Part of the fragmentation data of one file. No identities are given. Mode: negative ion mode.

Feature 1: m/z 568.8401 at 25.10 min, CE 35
++++ (above 50% of base peak): 432.864,500.852
+++ (15-50%): 296.890,364.877
++ (4-15%): 367.158,433.054,442.893,501.043,508.340,522.213

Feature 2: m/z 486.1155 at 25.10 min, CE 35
++++ (above 50% of base peak): 269.010,313.004
++ (4-15%): 314.008

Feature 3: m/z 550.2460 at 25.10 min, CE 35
++++ (above 50% of base peak): 493.223
+++ (15-50%): 221.842,430.296,453.231,482.771
++ (4-15%): 374.067,414.779,481.774,506.255,532.234

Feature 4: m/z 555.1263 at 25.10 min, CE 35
++++ (above 50% of base peak): 268.982,312.972
++ (4-15%): 241.145

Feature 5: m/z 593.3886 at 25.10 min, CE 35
++++ (above 50% of base peak): 465.329
+++ (15-50%): 369.153,466.332,479.345
++ (4-15%): 241.094,241.242,351.142,443.345,480.349,575.374

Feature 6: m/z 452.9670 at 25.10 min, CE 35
++++ (above 50% of base peak): 316.979
+++ (15-50%): 248.986,384.973
++ (4-15%): 209.101,384.896

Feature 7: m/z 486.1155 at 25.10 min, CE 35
++++ (above 50% of base peak): 312.917
+++ (15-50%): 268.951
++ (4-15%): 268.956

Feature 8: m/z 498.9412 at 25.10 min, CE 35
++++ (above 50% of base peak): 332.940
++ (4-15%): 184.997,200.969,269.004,312.997

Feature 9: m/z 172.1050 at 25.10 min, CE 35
++++ (above 50% of base peak): 156.063,156.990

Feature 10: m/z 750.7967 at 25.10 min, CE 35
++++ (above 50% of base peak): 546.835,614.821,682.809
+++ (15-50%): 478.849
++ (4-15%): 410.861,547.836,615.822,683.814

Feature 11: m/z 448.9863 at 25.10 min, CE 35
++++ (above 50% of base peak): 154.984,380.992
+++ (15-50%): 220.878,262.997,283.005,312.999,381.260,387.360,389.340,414.225

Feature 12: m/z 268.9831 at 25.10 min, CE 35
++++ (above 50% of base peak): 118.992
